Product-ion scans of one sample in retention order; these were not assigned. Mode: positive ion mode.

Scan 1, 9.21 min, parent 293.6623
98.9836 Th / 14; 104.1061 Th / 29; 105.1119 Th / 12; 112.9904 Th / 19; 118.9197 Th / 35;
125.0006 Th / 27; 130.9994 Th / 9; 136.9306 Th / 57; 154.9412 Th / 31; 162.9467 Th / 48;
166.0616 Th / 16; 172.9511 Th / 9; 180.9585 Th / 31; 181.0267 Th / 16; 181.9637 Th / 9;
184.0733 Th / 100; 185.0754 Th / 12; 192.9549 Th / 21; 198.9700 Th / 9; 210.9654 Th / 22;
222.0219 Th / 11; 224.1018 Th / 14; 226.0159 Th / 9; 228.9762 Th / 9; 240.0338 Th / 13;
240.0975 Th / 10; 254.9924 Th / 14; 258.0394 Th / 9

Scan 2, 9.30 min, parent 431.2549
94.9872 Th / 24; 95.0493 Th / 17; 107.0910 Th / 15; 113.0019 Th / 65; 124.9945 Th / 15;
131.0561 Th / 15; 131.0835 Th / 17; 147.1212 Th / 17; 154.9415 Th / 14; 162.9525 Th / 14;
169.0241 Th / 100; 170.1047 Th / 15; 179.9644 Th / 27; 192.9543 Th / 23; 193.9408 Th / 16;
197.1216 Th / 16; 210.9716 Th / 14; 211.1146 Th / 16; 215.0014 Th / 15; 230.9879 Th / 16;
263.2221 Th / 15; 296.0489 Th / 17; 321.0959 Th / 16; 331.2458 Th / 16; 348.1320 Th / 18;
357.1198 Th / 17; 365.1775 Th / 37; 429.2621 Th / 32

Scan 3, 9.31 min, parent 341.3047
118.9179 Th / 23; 129.0747 Th / 10; 136.9308 Th / 95; 140.9228 Th / 23; 147.0311 Th / 10;
154.9407 Th / 44; 155.0828 Th / 9; 167.0785 Th / 10; 172.9522 Th / 12; 179.9592 Th / 9;
187.0166 Th / 9; 190.9660 Th / 12; 192.9575 Th / 30; 194.9510 Th / 10; 196.9792 Th / 16;
210.9704 Th / 15; 218.0503 Th / 9; 219.0201 Th / 12; 228.9765 Th / 29; 233.0402 Th / 9;
237.0286 Th / 15; 255.2627 Th / 10; 316.9926 Th / 100; 317.9952 Th / 13; 323.2296 Th / 9;
335.0025 Th / 53; 336.0130 Th / 11; 341.3055 Th / 15

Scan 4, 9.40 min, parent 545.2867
98.9841 Th / 6; 136.9292 Th / 9; 146.9823 Th / 10; 154.9416 Th / 6; 155.0102 Th / 10;
173.0208 Th / 8; 184.0725 Th / 46; 192.9576 Th / 14; 195.0026 Th / 10; 207.9974 Th / 13;
210.9687 Th / 8; 228.9755 Th / 10; 290.9362 Th / 8; 308.9446 Th / 9; 341.3044 Th / 100;
342.3103 Th / 22; 354.2976 Th / 10; 364.9691 Th / 7; 443.2495 Th / 16; 459.2180 Th / 27;
461.2628 Th / 37; 462.2669 Th / 7; 477.2275 Th / 70; 478.2352 Th / 17; 487.2792 Th / 16;
495.2365 Th / 19; 496.2484 Th / 9; 534.2468 Th / 15

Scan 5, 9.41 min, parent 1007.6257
184.0737 Th / 5; 216.0624 Th / 3; 310.3106 Th / 5; 341.3048 Th / 77; 342.3076 Th / 17;
421.2705 Th / 10; 464.3122 Th / 21; 465.3160 Th / 7; 482.3233 Th / 100; 483.3261 Th / 27;
484.3289 Th / 4; 508.2995 Th / 4; 524.3696 Th / 8; 525.3730 Th / 3; 526.3116 Th / 6

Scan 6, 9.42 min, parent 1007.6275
184.0724 Th / 6; 216.0629 Th / 5; 310.3093 Th / 5; 341.3054 Th / 76; 342.3080 Th / 18;
421.2710 Th / 10; 464.3116 Th / 21; 465.3157 Th / 7; 482.3236 Th / 100; 483.3271 Th / 24;
484.3287 Th / 3; 524.3700 Th / 15; 525.3716 Th / 6; 526.3112 Th / 5

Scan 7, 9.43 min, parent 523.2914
98.9834 Th / 3; 104.1067 Th / 12; 124.9998 Th / 4; 155.0103 Th / 6; 173.0213 Th / 5;
184.0741 Th / 100; 185.0766 Th / 4; 341.3052 Th / 64; 342.3078 Th / 5; 354.2992 Th / 6;
506.3595 Th / 4

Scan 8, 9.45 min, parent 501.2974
120.9666 Th / 5; 136.9312 Th / 10; 154.9425 Th / 5; 176.9946 Th / 3; 192.9590 Th / 5;
195.0029 Th / 9; 210.9676 Th / 7; 228.9774 Th / 4; 234.9074 Th / 6; 252.9183 Th / 4;
290.9336 Th / 15; 308.9464 Th / 17; 341.3051 Th / 44; 342.3061 Th / 6; 346.9617 Th / 6;
364.9714 Th / 10; 381.2967 Th / 5; 421.2003 Th / 3; 443.2518 Th / 15; 459.2155 Th / 16;
460.2238 Th / 4; 461.2626 Th / 100; 462.2684 Th / 8; 477.2287 Th / 31; 478.2309 Th / 9;
495.2368 Th / 14; 496.2458 Th / 4

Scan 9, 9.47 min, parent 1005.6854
104.1067 Th / 6; 184.0740 Th / 14; 341.3047 Th / 9; 482.3231 Th / 10; 506.3603 Th / 4;
524.3724 Th / 100; 525.3741 Th / 23; 526.3761 Th / 4

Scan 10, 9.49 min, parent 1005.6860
104.1069 Th / 7; 184.0741 Th / 18; 341.3052 Th / 5; 482.3240 Th / 5; 506.3604 Th / 4;
524.3732 Th / 100; 525.3746 Th / 30; 526.3763 Th / 5

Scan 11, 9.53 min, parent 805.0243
104.1068 Th / 100; 105.1110 Th / 7; 184.0733 Th / 40; 185.0786 Th / 3; 341.3047 Th / 10;
487.2796 Th / 17; 488.2807 Th / 3; 506.3602 Th / 19; 507.3625 Th / 6; 513.8069 Th / 7;
514.3076 Th / 4; 524.3689 Th / 39; 525.3713 Th / 12; 543.3437 Th / 29; 543.8445 Th / 18;
544.3472 Th / 10; 544.8459 Th / 3; 545.3416 Th / 4; 546.3519 Th / 10; 547.3562 Th / 4;
583.2059 Th / 4; 805.0267 Th / 20

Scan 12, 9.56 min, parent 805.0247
104.1068 Th / 94; 105.1103 Th / 4; 125.0012 Th / 7; 184.0733 Th / 73; 185.0760 Th / 9;
240.0994 Th / 9; 258.1075 Th / 6; 341.3055 Th / 27; 342.3063 Th / 4; 373.1922 Th / 4;
477.2319 Th / 10; 487.2789 Th / 23; 495.2344 Th / 6; 506.3605 Th / 25; 507.3628 Th / 8;
508.2955 Th / 4; 514.8118 Th / 4; 524.3705 Th / 100; 525.3745 Th / 28; 526.3751 Th / 5;
538.3828 Th / 5; 543.3450 Th / 29; 543.8438 Th / 15; 544.8460 Th / 4; 546.3521 Th / 30;
547.3536 Th / 8; 584.3319 Th / 4; 805.0245 Th / 19

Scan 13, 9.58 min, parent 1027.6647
104.1059 Th / 24; 105.1110 Th / 5; 184.0721 Th / 13; 185.0751 Th / 4; 341.3047 Th / 8;
461.2675 Th / 8; 482.3248 Th / 4; 487.2796 Th / 34; 488.2810 Th / 8; 504.3105 Th / 9;
505.3042 Th / 4; 506.3533 Th / 4; 524.3683 Th / 45; 525.3740 Th / 14; 546.3520 Th / 100;
547.3541 Th / 33; 548.2942 Th / 12; 548.3563 Th / 7; 898.4838 Th / 4

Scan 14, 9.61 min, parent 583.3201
98.9840 Th / 41; 99.0586 Th / 15; 104.1072 Th / 34; 109.1031 Th / 22; 136.9317 Th / 22;
155.0105 Th / 100; 156.0160 Th / 22; 184.0715 Th / 88; 192.9598 Th / 29; 210.9707 Th / 17;
225.0197 Th / 23; 298.9883 Th / 17; 316.9952 Th / 21; 326.9574 Th / 15; 341.3019 Th / 64;
342.3125 Th / 53; 354.2970 Th / 18; 373.0309 Th / 17; 382.9921 Th / 18; 391.0255 Th / 27;
421.1975 Th / 24; 434.9795 Th / 18; 459.2167 Th / 31; 460.2116 Th / 18; 477.2310 Th / 47;
478.2222 Th / 19; 495.2532 Th / 16; 524.3723 Th / 62

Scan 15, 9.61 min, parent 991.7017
104.1066 Th / 10; 184.0730 Th / 15; 341.3044 Th / 6; 342.3075 Th / 4; 367.3187 Th / 3;
425.3020 Th / 9; 450.3356 Th / 4; 468.3412 Th / 18; 482.3174 Th / 3; 506.3534 Th / 7;
524.3696 Th / 100; 525.3718 Th / 21; 526.3759 Th / 7; 546.3491 Th / 4

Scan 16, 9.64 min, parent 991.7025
104.1057 Th / 14; 184.0741 Th / 23; 267.2599 Th / 5; 294.3152 Th / 11; 295.3280 Th / 3;
314.3388 Th / 4; 341.3031 Th / 19; 342.3068 Th / 6; 354.3058 Th / 3; 421.2691 Th / 3;
422.2675 Th / 4; 423.2837 Th / 5; 425.3082 Th / 9; 448.3141 Th / 8; 466.3277 Th / 69;
467.3322 Th / 20; 468.3403 Th / 12; 469.3512 Th / 6; 482.3272 Th / 9; 487.2742 Th / 3;
506.3681 Th / 4; 508.3422 Th / 8; 524.3701 Th / 100; 525.3735 Th / 45; 526.3091 Th / 7;
526.3765 Th / 8; 527.3076 Th / 3; 546.3472 Th / 6

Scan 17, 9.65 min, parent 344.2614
88.0187 Th / 9; 95.0838 Th / 9; 101.0411 Th / 7; 111.1176 Th / 13; 113.9785 Th / 6;
115.0651 Th / 6; 116.0519 Th / 12; 121.0995 Th / 6; 123.1253 Th / 6; 125.1147 Th / 7;
135.1268 Th / 7; 184.0645 Th / 6; 187.1482 Th / 6; 224.9303 Th / 6; 240.2673 Th / 100;
241.2726 Th / 19; 255.2135 Th / 19; 261.8804 Th / 6; 264.2679 Th / 9; 269.2295 Th / 6;
282.1256 Th / 6; 283.2531 Th / 10; 296.3230 Th / 6; 298.2532 Th / 62; 299.2641 Th / 12;
327.2315 Th / 9; 328.2415 Th / 12; 344.2612 Th / 53

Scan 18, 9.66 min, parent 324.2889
104.1052 Th / 26; 109.0995 Th / 16; 112.9907 Th / 13; 118.9179 Th / 13; 136.9309 Th / 100;
154.9419 Th / 35; 156.9397 Th / 11; 161.1285 Th / 14; 162.9472 Th / 31; 163.9500 Th / 11;
165.1652 Th / 11; 172.9492 Th / 23; 180.9529 Th / 16; 181.9644 Th / 14; 184.0726 Th / 51;
185.9946 Th / 11; 192.9576 Th / 27; 196.9987 Th / 11; 210.9688 Th / 28; 211.9644 Th / 13;
217.9506 Th / 15; 228.9776 Th / 29; 229.9727 Th / 13; 273.9754 Th / 11; 282.1577 Th / 13;
296.0593 Th / 16; 306.2792 Th / 15; 314.0631 Th / 11

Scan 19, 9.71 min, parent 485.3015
136.9304 Th / 34; 154.9394 Th / 23; 161.9619 Th / 5; 172.9527 Th / 7; 176.9926 Th / 29;
192.9573 Th / 24; 210.9676 Th / 21; 228.9778 Th / 10; 234.9062 Th / 10; 252.9215 Th / 5;
290.9320 Th / 15; 294.3148 Th / 31; 295.3202 Th / 11; 308.9452 Th / 18; 312.3246 Th / 18;
313.3269 Th / 6; 341.3052 Th / 12; 342.3041 Th / 6; 346.9636 Th / 12; 364.9723 Th / 9;
427.2571 Th / 10; 443.2250 Th / 18; 445.2681 Th / 100; 446.2734 Th / 12; 461.2326 Th / 32;
462.2360 Th / 13; 479.2444 Th / 31; 480.2460 Th / 11

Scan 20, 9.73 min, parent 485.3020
136.9306 Th / 29; 154.9398 Th / 19; 176.9922 Th / 36; 192.9565 Th / 26; 195.0017 Th / 11;
210.9685 Th / 24; 216.8965 Th / 10; 228.9787 Th / 18; 252.9184 Th / 17; 290.9364 Th / 9;
294.3164 Th / 41; 295.3184 Th / 14; 308.9418 Th / 15; 312.3258 Th / 22; 313.3288 Th / 10;
341.3046 Th / 16; 342.3045 Th / 19; 346.9609 Th / 10; 364.9664 Th / 12; 427.2512 Th / 10;
443.2202 Th / 14; 445.2665 Th / 100; 446.2718 Th / 16; 448.2519 Th / 11; 461.2342 Th / 24;
462.2377 Th / 12; 479.2466 Th / 23; 480.2442 Th / 11

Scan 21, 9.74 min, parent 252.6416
97.9664 Th / 6; 102.9246 Th / 16; 114.9175 Th / 5; 118.9196 Th / 92; 119.0655 Th / 5;
136.9315 Th / 100; 140.9246 Th / 5; 146.9556 Th / 5; 151.0351 Th / 5; 154.9413 Th / 49;
156.9473 Th / 5; 168.9563 Th / 7; 171.0874 Th / 6; 172.9507 Th / 14; 174.9472 Th / 9;
175.9511 Th / 9; 176.9645 Th / 5; 178.0396 Th / 5; 179.9859 Th / 5; 180.9550 Th / 6;
190.9615 Th / 5; 192.9547 Th / 9; 193.9674 Th / 16; 203.9446 Th / 6; 210.1356 Th / 6;
210.9674 Th / 5; 211.9890 Th / 6; 212.9869 Th / 8

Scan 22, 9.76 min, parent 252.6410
102.9248 Th / 8; 118.9194 Th / 100; 123.9266 Th / 9; 128.8916 Th / 8; 131.0015 Th / 8;
136.9074 Th / 8; 136.9306 Th / 86; 140.9239 Th / 16; 144.9296 Th / 8; 149.9438 Th / 9;
150.9439 Th / 8; 154.9408 Th / 61; 156.9398 Th / 9; 164.9633 Th / 11; 168.1146 Th / 9;
168.9983 Th / 8; 172.9547 Th / 15; 174.9472 Th / 18; 175.0829 Th / 8; 176.9582 Th / 25;
190.9600 Th / 20; 192.9585 Th / 18; 194.9677 Th / 14; 206.9770 Th / 9; 211.9798 Th / 8;
212.9956 Th / 10; 214.1590 Th / 10; 228.9809 Th / 10

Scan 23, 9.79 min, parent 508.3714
104.1076 Th / 41; 125.0018 Th / 41; 154.9447 Th / 16; 155.0116 Th / 19; 166.0629 Th / 27;
181.0254 Th / 34; 184.0715 Th / 100; 217.8943 Th / 13; 224.1341 Th / 13; 240.0983 Th / 17;
290.9244 Th / 14; 294.3226 Th / 16; 304.8280 Th / 13; 306.1080 Th / 12; 310.6653 Th / 12;
313.3276 Th / 12; 338.3071 Th / 17; 367.3178 Th / 45; 368.3202 Th / 24; 448.0125 Th / 12;
448.3298 Th / 12; 449.2374 Th / 17; 450.7421 Th / 14; 461.2133 Th / 18; 466.2189 Th / 15;
468.2278 Th / 16; 495.2463 Th / 12; 508.3774 Th / 91

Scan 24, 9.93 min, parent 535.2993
104.1072 Th / 14; 125.0003 Th / 7; 166.0619 Th / 3; 176.9906 Th / 5; 184.0739 Th / 100;
195.0009 Th / 8; 258.1081 Th / 4; 269.0411 Th / 3; 341.3040 Th / 8; 355.3207 Th / 5;
520.3737 Th / 7; 535.2935 Th / 5

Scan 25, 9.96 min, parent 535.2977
104.1066 Th / 13; 105.1116 Th / 4; 125.0005 Th / 7; 176.9931 Th / 8; 184.0731 Th / 100;
185.0783 Th / 4; 186.9675 Th / 3; 195.0019 Th / 11; 341.3028 Th / 12; 355.3212 Th / 8;
393.3344 Th / 3; 463.2712 Th / 3; 475.1928 Th / 3; 520.3718 Th / 5; 535.3004 Th / 16

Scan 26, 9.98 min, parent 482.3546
98.9824 Th / 28; 118.0902 Th / 15; 124.9366 Th / 16; 142.0236 Th / 15; 155.0121 Th / 26;
170.9806 Th / 22; 173.0197 Th / 26; 244.9243 Th / 15; 265.9317 Th / 15; 281.0105 Th / 15;
291.0944 Th / 16; 308.3270 Th / 94; 309.3304 Th / 37; 310.3051 Th / 41; 311.3047 Th / 23;
324.9698 Th / 15; 326.3412 Th / 15; 341.3029 Th / 100; 342.3041 Th / 42; 349.1764 Th / 15;
351.8180 Th / 15; 366.0547 Th / 16; 425.2227 Th / 18; 428.7541 Th / 18; 433.2908 Th / 16;
437.2060 Th / 30; 438.2611 Th / 22; 480.3350 Th / 50

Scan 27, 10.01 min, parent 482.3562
98.9828 Th / 19; 155.0121 Th / 15; 170.9769 Th / 13; 173.0214 Th / 19; 192.0304 Th / 15;
214.9921 Th / 19; 216.9857 Th / 17; 245.0078 Th / 20; 308.3300 Th / 100; 309.3342 Th / 43;
310.3175 Th / 21; 311.3133 Th / 27; 315.1629 Th / 13; 326.3415 Th / 44; 327.3414 Th / 24;
339.2859 Th / 18; 341.3033 Th / 67; 342.3061 Th / 28; 343.0525 Th / 15; 343.3106 Th / 18;
348.1174 Th / 13; 364.0623 Th / 15; 406.2993 Th / 18; 438.2639 Th / 20; 439.3235 Th / 17;
462.3387 Th / 19; 480.3444 Th / 18; 482.3547 Th / 17

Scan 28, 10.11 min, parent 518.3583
104.1081 Th / 13; 156.0210 Th / 13; 184.0756 Th / 44; 191.1791 Th / 12; 194.1931 Th / 20;
195.0843 Th / 12; 198.0544 Th / 13; 236.2380 Th / 18; 299.2248 Th / 13; 304.2062 Th / 13;
320.8394 Th / 12; 337.2034 Th / 18; 345.1864 Th / 14; 346.3443 Th / 100; 347.3431 Th / 27;
356.8416 Th / 12; 364.3551 Th / 67; 365.3669 Th / 14; 366.2031 Th / 12; 376.0987 Th / 13;
444.3282 Th / 12; 449.1891 Th / 15; 459.2481 Th / 12; 462.2729 Th / 16; 477.3583 Th / 31;
498.1779 Th / 12; 500.3441 Th / 14; 518.3515 Th / 37

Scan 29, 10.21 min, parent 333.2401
119.0438 Th / 12; 129.0679 Th / 14; 137.0189 Th / 14; 151.1035 Th / 12; 154.9366 Th / 13;
155.0580 Th / 12; 168.0733 Th / 13; 171.0015 Th / 10; 173.0060 Th / 10; 187.0738 Th / 10;
199.1134 Th / 18; 204.9918 Th / 11; 209.9337 Th / 11; 229.9275 Th / 9; 229.9788 Th / 13;
231.9326 Th / 12; 235.1291 Th / 10; 254.1098 Th / 11; 290.9993 Th / 9; 302.7848 Th / 15;
309.1868 Th / 10; 312.0068 Th / 11; 314.2148 Th / 14; 315.2287 Th / 13; 319.1869 Th / 9;
321.2315 Th / 10; 327.1872 Th / 10; 333.2383 Th / 100

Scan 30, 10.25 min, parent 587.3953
105.0692 Th / 3; 112.9898 Th / 4; 119.0850 Th / 5; 131.0013 Th / 20; 131.0885 Th / 10;
149.0128 Th / 15; 159.1163 Th / 4; 163.1005 Th / 8; 172.1008 Th / 13; 175.1459 Th / 3;
181.1044 Th / 13; 190.1129 Th / 4; 199.1443 Th / 4; 203.1773 Th / 9; 209.1187 Th / 100;
210.1208 Th / 3; 211.1118 Th / 4; 223.0447 Th / 3; 255.1396 Th / 4; 343.1940 Th / 58;
344.1957 Th / 9; 361.2030 Th / 8; 362.2073 Th / 4; 398.2593 Th / 40; 398.7562 Th / 33;
399.2607 Th / 10; 418.2337 Th / 3; 558.0199 Th / 3

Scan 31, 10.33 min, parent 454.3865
95.0823 Th / 11; 97.1035 Th / 14; 101.9496 Th / 14; 112.0785 Th / 11; 124.9344 Th / 12;
136.9296 Th / 22; 142.0521 Th / 12; 154.0437 Th / 15; 163.0161 Th / 12; 174.9776 Th / 14;
181.0249 Th / 14; 192.9570 Th / 18; 194.9510 Th / 12; 197.9833 Th / 12; 201.0163 Th / 11;
210.9644 Th / 13; 219.0475 Th / 13; 275.1528 Th / 13; 288.8780 Th / 11; 296.1483 Th / 12;
320.1944 Th / 12; 343.1996 Th / 17; 344.1965 Th / 23; 352.8716 Th / 13; 361.2001 Th / 12;
364.0585 Th / 14; 369.2717 Th / 12; 454.3873 Th / 100

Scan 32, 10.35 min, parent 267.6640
102.9253 Th / 13; 104.9823 Th / 7; 113.9042 Th / 7; 118.9205 Th / 33; 134.9465 Th / 8;
136.9313 Th / 100; 154.9405 Th / 48; 156.8899 Th / 7; 158.9532 Th / 7; 162.9500 Th / 8;
163.9347 Th / 7; 170.0788 Th / 7; 171.0717 Th / 7; 172.9545 Th / 10; 174.9463 Th / 13;
175.9583 Th / 7; 177.0079 Th / 8; 186.9486 Th / 7; 190.0663 Th / 8; 192.9590 Th / 13;
194.9121 Th / 7; 197.9832 Th / 8; 204.9775 Th / 8; 205.0089 Th / 7; 207.0714 Th / 8;
210.9682 Th / 11; 215.1008 Th / 8; 257.0624 Th / 8

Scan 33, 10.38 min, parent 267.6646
95.0844 Th / 9; 118.9192 Th / 69; 131.1200 Th / 10; 136.9301 Th / 100; 150.9474 Th / 14;
152.9440 Th / 11; 154.9433 Th / 25; 156.8891 Th / 13; 158.9349 Th / 15; 166.9399 Th / 10;
168.9617 Th / 13; 172.9525 Th / 26; 175.9474 Th / 10; 176.9841 Th / 10; 180.9560 Th / 11;
181.9322 Th / 9; 184.0689 Th / 9; 185.0134 Th / 9; 192.9566 Th / 12; 202.9364 Th / 9;
210.9697 Th / 8; 211.2189 Th / 11; 215.9322 Th / 9; 227.9771 Th / 11; 243.1336 Th / 8;
247.2252 Th / 17; 249.1063 Th / 8; 257.9951 Th / 8

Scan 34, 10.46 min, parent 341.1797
91.0560 Th / 4; 93.0709 Th / 4; 105.0014 Th / 7; 110.9774 Th / 7; 111.9824 Th / 5;
131.0060 Th / 7; 133.0303 Th / 5; 133.1012 Th / 4; 136.0190 Th / 4; 145.0685 Th / 4;
147.1156 Th / 7; 153.0216 Th / 6; 165.0195 Th / 6; 166.0275 Th / 5; 167.0387 Th / 6;
168.9997 Th / 5; 171.1212 Th / 6; 189.0470 Th / 6; 211.0634 Th / 5; 219.1028 Th / 5;
231.1081 Th / 5; 241.0778 Th / 8; 278.1385 Th / 4; 295.1807 Th / 7; 301.2020 Th / 6;
303.2407 Th / 6; 317.1784 Th / 6; 341.1776 Th / 100

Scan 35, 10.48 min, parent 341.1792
105.0013 Th / 6; 110.9756 Th / 9; 111.9819 Th / 6; 119.0866 Th / 11; 133.0372 Th / 8;
145.1026 Th / 6; 147.1181 Th / 11; 154.0239 Th / 6; 165.0211 Th / 11; 171.0302 Th / 10;
175.1470 Th / 7; 183.0299 Th / 11; 193.0466 Th / 5; 201.0527 Th / 5; 201.0982 Th / 6;
205.0556 Th / 9; 211.0609 Th / 6; 223.0618 Th / 6; 239.0996 Th / 5; 247.0938 Th / 6;
251.0959 Th / 7; 263.0931 Th / 9; 301.2024 Th / 7; 313.2049 Th / 6; 315.2494 Th / 7;
333.2667 Th / 6; 335.1992 Th / 9; 341.1779 Th / 100

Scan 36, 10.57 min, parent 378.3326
97.1035 Th / 13; 105.0708 Th / 14; 131.0862 Th / 19; 133.1039 Th / 21; 139.9935 Th / 12;
145.1012 Th / 20; 149.0066 Th / 11; 163.9424 Th / 11; 166.0437 Th / 11; 167.0068 Th / 11;
177.1584 Th / 12; 187.0075 Th / 11; 195.9385 Th / 11; 201.1684 Th / 12; 202.0023 Th / 14;
203.0415 Th / 12; 215.1008 Th / 11; 233.1937 Th / 18; 247.1313 Th / 11; 271.2375 Th / 22;
274.8953 Th / 12; 289.2544 Th / 25; 301.2018 Th / 13; 305.2556 Th / 13; 317.1848 Th / 12;
318.1861 Th / 11; 345.2087 Th / 17; 378.3306 Th / 100

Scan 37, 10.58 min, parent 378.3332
104.1032 Th / 10; 111.9816 Th / 11; 121.0975 Th / 12; 131.0814 Th / 18; 136.9309 Th / 11;
151.1231 Th / 10; 155.0060 Th / 12; 163.1528 Th / 11; 165.0578 Th / 12; 166.0899 Th / 10;
173.1265 Th / 10; 178.0208 Th / 11; 187.9977 Th / 14; 188.0195 Th / 11; 191.1773 Th / 18;
197.9749 Th / 10; 203.0502 Th / 12; 221.0554 Th / 11; 251.1238 Th / 12; 269.1871 Th / 11;
295.2175 Th / 12; 309.0784 Th / 11; 317.1760 Th / 20; 319.2106 Th / 14; 329.2026 Th / 12;
341.1840 Th / 11; 358.3245 Th / 13; 378.3361 Th / 100

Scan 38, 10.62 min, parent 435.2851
94.9887 Th / 11; 95.0864 Th / 10; 109.0985 Th / 9; 112.9996 Th / 100; 133.1021 Th / 11;
145.1021 Th / 10; 147.1131 Th / 10; 151.0155 Th / 13; 152.1279 Th / 10; 154.8871 Th / 11;
161.0502 Th / 11; 169.0256 Th / 84; 171.9423 Th / 10; 231.0212 Th / 11; 240.1173 Th / 11;
247.0531 Th / 10; 254.0654 Th / 11; 284.2960 Th / 9; 317.1391 Th / 10; 331.1192 Th / 10;
355.9926 Th / 9; 358.1926 Th / 21; 364.9361 Th / 11; 388.2881 Th / 10; 402.9417 Th / 10;
403.3053 Th / 10; 412.8453 Th / 11; 433.1873 Th / 12

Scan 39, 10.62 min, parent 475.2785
95.0823 Th / 12; 136.9359 Th / 13; 150.9438 Th / 12; 165.1652 Th / 13; 166.1617 Th / 13;
166.9888 Th / 12; 168.0707 Th / 11; 176.9867 Th / 19; 200.9514 Th / 12; 209.0151 Th / 24;
213.9959 Th / 12; 216.9846 Th / 12; 218.9503 Th / 11; 227.0215 Th / 11; 279.0786 Th / 14;
281.0903 Th / 12; 331.2103 Th / 21; 331.9019 Th / 13; 336.6722 Th / 12; 341.3012 Th / 24;
342.0137 Th / 16; 381.8250 Th / 12; 391.9872 Th / 13; 392.2354 Th / 12; 443.2338 Th / 11;
457.2755 Th / 15; 465.9264 Th / 13; 475.2784 Th / 100

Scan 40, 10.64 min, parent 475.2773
118.0859 Th / 12; 124.9945 Th / 11; 134.9815 Th / 15; 135.0227 Th / 13; 140.9937 Th / 11;
168.9568 Th / 12; 174.9512 Th / 12; 175.1460 Th / 12; 212.9826 Th / 17; 216.9875 Th / 11;
223.0598 Th / 11; 234.9917 Th / 11; 264.2661 Th / 12; 267.2900 Th / 11; 276.1109 Th / 11;
282.2827 Th / 12; 286.2792 Th / 12; 288.9422 Th / 12; 293.1866 Th / 12; 298.9805 Th / 11;
305.0642 Th / 12; 341.3055 Th / 63; 342.3144 Th / 28; 394.6790 Th / 12; 402.0154 Th / 11;
404.2010 Th / 12; 443.2560 Th / 14; 475.2742 Th / 100

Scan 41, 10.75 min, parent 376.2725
95.0870 Th / 8; 103.0217 Th / 12; 107.0847 Th / 14; 112.0264 Th / 50; 131.0000 Th / 42;
149.0110 Th / 23; 195.1066 Th / 11; 207.1321 Th / 14; 223.0463 Th / 70; 224.0467 Th / 12;
224.9810 Th / 7; 227.0500 Th / 9; 244.1477 Th / 22; 268.2115 Th / 8; 293.1794 Th / 18;
295.1952 Th / 15; 307.1829 Th / 8; 311.1882 Th / 17; 320.3403 Th / 10; 321.2098 Th / 57;
322.2145 Th / 18; 329.2046 Th / 16; 331.2238 Th / 10; 339.2202 Th / 100; 340.2207 Th / 23;
357.2294 Th / 25; 374.2572 Th / 8; 376.2697 Th / 8

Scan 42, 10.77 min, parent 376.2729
91.0543 Th / 9; 100.9894 Th / 8; 109.0973 Th / 9; 112.0275 Th / 50; 112.9884 Th / 11;
121.0433 Th / 5; 121.1011 Th / 5; 131.0009 Th / 23; 132.0051 Th / 6; 143.0000 Th / 6;
149.0149 Th / 6; 216.1233 Th / 5; 223.0489 Th / 38; 244.1501 Th / 21; 265.2460 Th / 11;
293.1799 Th / 15; 301.1351 Th / 5; 311.1895 Th / 14; 312.1995 Th / 5; 321.2090 Th / 64;
322.2117 Th / 12; 323.2188 Th / 8; 334.1972 Th / 5; 339.2206 Th / 100; 340.2228 Th / 22;
357.2326 Th / 44; 358.2387 Th / 12; 376.2721 Th / 5

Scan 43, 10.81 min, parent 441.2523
112.0248 Th / 7; 175.0223 Th / 6; 178.0198 Th / 9; 183.0479 Th / 6; 184.0667 Th / 6;
227.0725 Th / 7; 235.1138 Th / 7; 277.0807 Th / 10; 292.0459 Th / 7; 305.2160 Th / 9;
319.1873 Th / 6; 321.2111 Th / 66; 322.2149 Th / 18; 331.1952 Th / 6; 337.2567 Th / 6;
339.2186 Th / 100; 340.2238 Th / 18; 355.1415 Th / 6; 357.2317 Th / 35; 358.2255 Th / 9;
359.2367 Th / 6; 360.0830 Th / 6; 361.0723 Th / 7; 380.1588 Th / 6; 395.2404 Th / 9;
401.1579 Th / 7; 403.0655 Th / 6; 416.8014 Th / 9

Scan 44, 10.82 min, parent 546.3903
98.9883 Th / 18; 107.0478 Th / 10; 121.0973 Th / 13; 146.9804 Th / 10; 155.0084 Th / 15;
184.0714 Th / 11; 244.9522 Th / 10; 246.1061 Th / 11; 252.8771 Th / 10; 258.9772 Th / 10;
263.1413 Th / 12; 287.0440 Th / 12; 318.3309 Th / 10; 321.2052 Th / 10; 356.9919 Th / 13;
362.0626 Th / 11; 374.3798 Th / 100; 375.3853 Th / 26; 392.3901 Th / 33; 393.3897 Th / 21;
417.9722 Th / 10; 450.0577 Th / 10; 461.2569 Th / 10; 468.2061 Th / 11; 487.3027 Th / 12;
502.7503 Th / 10; 528.3700 Th / 17; 546.3894 Th / 21

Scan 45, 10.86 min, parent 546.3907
93.0719 Th / 12; 122.9094 Th / 12; 146.9825 Th / 16; 155.0103 Th / 17; 161.1285 Th / 18;
193.1019 Th / 12; 199.1920 Th / 16; 203.1040 Th / 12; 240.9560 Th / 16; 249.2287 Th / 12;
257.0113 Th / 12; 261.2562 Th / 15; 262.2550 Th / 17; 318.3144 Th / 13; 332.1847 Th / 13;
341.3073 Th / 20; 367.1992 Th / 23; 369.1492 Th / 13; 374.3779 Th / 100; 375.2216 Th / 12;
375.3784 Th / 50; 392.3840 Th / 58; 393.3953 Th / 33; 472.3583 Th / 16; 487.2852 Th / 29;
528.3776 Th / 18; 530.3851 Th / 17; 546.3898 Th / 37

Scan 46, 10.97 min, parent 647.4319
327.2172 Th / 5; 343.1942 Th / 100; 344.1971 Th / 25; 345.1966 Th / 5; 361.2054 Th / 27;
362.2089 Th / 5; 367.1939 Th / 18; 368.1953 Th / 4

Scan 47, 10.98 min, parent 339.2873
110.9729 Th / 9; 129.0158 Th / 10; 131.0030 Th / 10; 135.1198 Th / 7; 142.9755 Th / 19;
150.9805 Th / 17; 152.9904 Th / 13; 153.0160 Th / 10; 154.9972 Th / 12; 155.0200 Th / 8;
156.9872 Th / 9; 157.0177 Th / 8; 158.9927 Th / 7; 167.0162 Th / 15; 169.0337 Th / 10;
170.9930 Th / 14; 174.9907 Th / 14; 185.0196 Th / 9; 189.0052 Th / 13; 191.0037 Th / 8;
197.0084 Th / 9; 200.9939 Th / 13; 201.0179 Th / 7; 227.0353 Th / 10; 319.1930 Th / 62;
320.1993 Th / 28; 337.2043 Th / 80; 339.2844 Th / 100

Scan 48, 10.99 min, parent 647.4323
327.2153 Th / 4; 343.1942 Th / 100; 344.1967 Th / 22; 361.2048 Th / 23; 362.2090 Th / 7;
367.1935 Th / 12; 368.1974 Th / 4

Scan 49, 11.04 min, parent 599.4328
104.1065 Th / 11; 146.9810 Th / 7; 318.6983 Th / 4; 319.1942 Th / 75; 320.1974 Th / 15;
337.2045 Th / 100; 338.2078 Th / 22; 355.2157 Th / 9; 397.3666 Th / 8; 541.3531 Th / 3;
543.3407 Th / 57; 544.3424 Th / 7

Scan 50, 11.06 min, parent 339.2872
130.9989 Th / 10; 140.9853 Th / 8; 152.9993 Th / 11; 153.0177 Th / 9; 154.9926 Th / 8;
157.0173 Th / 9; 159.0105 Th / 9; 163.0099 Th / 8; 167.0174 Th / 10; 170.9962 Th / 21;
174.9904 Th / 16; 176.9874 Th / 8; 178.9878 Th / 10; 179.0094 Th / 8; 182.9918 Th / 8;
184.9832 Th / 12; 185.0097 Th / 17; 188.9994 Th / 8; 190.9997 Th / 11; 192.9982 Th / 11;
195.0455 Th / 8; 223.0904 Th / 8; 225.0456 Th / 8; 239.0894 Th / 9; 319.1928 Th / 79;
320.1968 Th / 20; 337.2047 Th / 100; 337.2646 Th / 9

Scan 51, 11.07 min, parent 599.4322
104.1067 Th / 13; 146.9805 Th / 7; 303.2195 Th / 4; 309.6950 Th / 4; 318.6984 Th / 6;
319.1946 Th / 74; 320.1949 Th / 19; 322.2269 Th / 3; 337.2040 Th / 100; 338.2092 Th / 15;
343.1954 Th / 3; 355.2141 Th / 12; 356.2133 Th / 3; 397.3671 Th / 3; 543.3392 Th / 49;
544.3393 Th / 7

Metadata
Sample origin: Mus musculus
Mass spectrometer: maXis
Preparation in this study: Aqueous and organic extraction fractions; LC-MS on a Bruker maXis QTOF.
Run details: extract: aqueous
Dataset: Mouse dataset
